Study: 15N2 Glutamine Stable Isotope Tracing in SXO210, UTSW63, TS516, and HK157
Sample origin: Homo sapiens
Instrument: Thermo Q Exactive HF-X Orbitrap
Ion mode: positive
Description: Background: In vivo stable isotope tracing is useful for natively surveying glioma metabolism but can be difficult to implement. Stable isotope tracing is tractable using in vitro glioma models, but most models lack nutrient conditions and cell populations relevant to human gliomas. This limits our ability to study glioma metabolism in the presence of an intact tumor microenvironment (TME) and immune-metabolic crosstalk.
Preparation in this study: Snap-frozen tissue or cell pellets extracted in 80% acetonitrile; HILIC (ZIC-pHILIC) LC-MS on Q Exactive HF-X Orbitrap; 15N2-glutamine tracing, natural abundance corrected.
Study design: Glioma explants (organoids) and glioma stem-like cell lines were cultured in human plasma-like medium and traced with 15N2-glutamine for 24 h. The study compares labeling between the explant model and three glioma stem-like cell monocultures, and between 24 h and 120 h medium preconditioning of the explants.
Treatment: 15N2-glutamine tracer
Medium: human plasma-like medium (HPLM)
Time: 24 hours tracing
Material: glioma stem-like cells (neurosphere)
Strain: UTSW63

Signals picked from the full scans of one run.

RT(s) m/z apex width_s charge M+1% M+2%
513 363.968 5.8e4 11 - - -
513 468.965 5.1e4 8 - - -
513 229.023 3.5e4 7 - - -
513 467.941 3.3e4 13 - - -
513 338.340 3.3e4 26 - - -
513 211.136 2.0e4 11 - - -
513 467.969 2.0e4 6 - - -
513 281.903 1.8e4 7 - - -
515 223.945 1.8e5 12 - - -
515 241.985 1.2e5 12 - - -
515 305.026 9.7e4 7 - - -
515 472.062 8.4e4 13 - - -
515 283.044 7.8e4 9 - - -
515 348.990 6.9e4 8 - - -
515 239.919 6.7e4 11 - - -
515 364.992 6.6e4 7 - - -
515 343.011 6.2e4 8 - - -
515 494.043 5.6e4 13 - - -
515 342.982 4.8e4 9 - - -
515 124.937 4.4e4 11 - - -
515 386.974 4.2e4 5 - - -
515 339.948 4.1e4 8 - - -
515 367.940 3.7e4 12 - - -
515 369.007 3.5e4 6 - - -
515 490.947 3.2e4 9 - - -
515 89.107 2.8e4 22 - - -
515 499.057 2.4e4 9 - - -
515 324.044 2.3e4 11 - - -
515 274.273 2.0e4 8 - - -
516 207.971 1.9e5 11 - - -
516 263.966 9.1e4 12 - - -
516 279.940 6.0e4 12 - - -
516 364.964 5.9e4 8 - - -
516 205.034 5.7e4 9 - - -
516 379.941 4.5e4 13 - - -
516 361.931 3.6e4 11 - - -
516 85.041 3.5e4 9 - - -
516 445.917 3.2e4 11 - - -
516 404.023 3.1e4 8 - - -
516 423.935 2.9e4 12 - - -
516 344.961 2.7e4 7 - - -
516 263.937 2.5e4 11 - - -
517 104.109 5.6e4 12 - - -
517 141.994 3.7e4 8 - - -
517 323.976 2.0e4 8 - - -
518 104.088 6.0e4 16 - - -
518 252.047 5.7e4 26 - - -
518 255.063 4.5e4 7 - - -
518 186.123 4.1e4 30 - - -
518 509.008 3.4e4 8 - - -
518 115.094 3.2e4 25 - - -
518 442.856 2.7e4 7 - - -
519 383.216 2.6e4 25 - - -
519 210.997 2.2e4 22 - - -
520 250.092 2.4e5 19 1 13 -
520 136.061 2.0e5 33 - - -
520 616.974 5.6e4 9 - - -
520 383.964 4.4e4 9 - - -
520 416.984 4.0e4 6 - - -
520 539.992 4.0e4 6 - - -
520 518.010 3.8e4 9 - - -
520 389.971 3.6e4 8 - - -
520 276.118 3.1e4 9 - - -
520 123.079 2.7e4 14 - - -
520 163.075 2.7e4 18 - - -
520 396.841 2.6e4 8 - - -
520 374.902 1.8e4 7 - - -
522 480.055 1.8e5 9 1 15 -
522 458.073 1.8e5 10 - - -
522 367.990 1.1e5 7 - - -
522 298.095 8.3e4 8 - - -
522 502.037 7.3e4 7 - - -
522 302.018 6.9e4 10 - - -
522 656.966 6.0e4 9 - - -
522 269.098 4.8e4 70 - - -
522 375.936 3.8e4 31 - - -
522 405.945 3.7e4 7 - - -
522 207.158 3.3e4 20 - - -
522 160.096 3.2e4 14 - - -
522 699.047 3.0e4 6 - - -
522 524.018 2.8e4 8 - - -
522 290.267 2.7e4 18 - - -
522 558.032 2.3e4 6 - - -
523 400.139 1.5e5 20 - - -
523 219.026 7.8e4 7 - - -
523 496.029 7.4e4 12 - - -
523 677.066 6.1e4 8 - - -
523 519.099 6.1e4 6 - - -
523 633.101 4.8e4 8 - - -
523 235.079 4.7e4 10 - - -
523 650.128 4.6e4 6 - - -
523 344.981 3.9e4 8 - - -
523 263.060 3.8e4 7 - - -
523 251.089 3.5e4 14 - - -
523 370.120 2.1e4 16 - - -
524 655.083 1.3e5 7 - - -
524 248.034 1.3e5 24 - - -
524 541.081 1.0e5 7 - - -
524 122.083 9.9e4 27 - - -
524 671.057 6.5e4 7 - - -
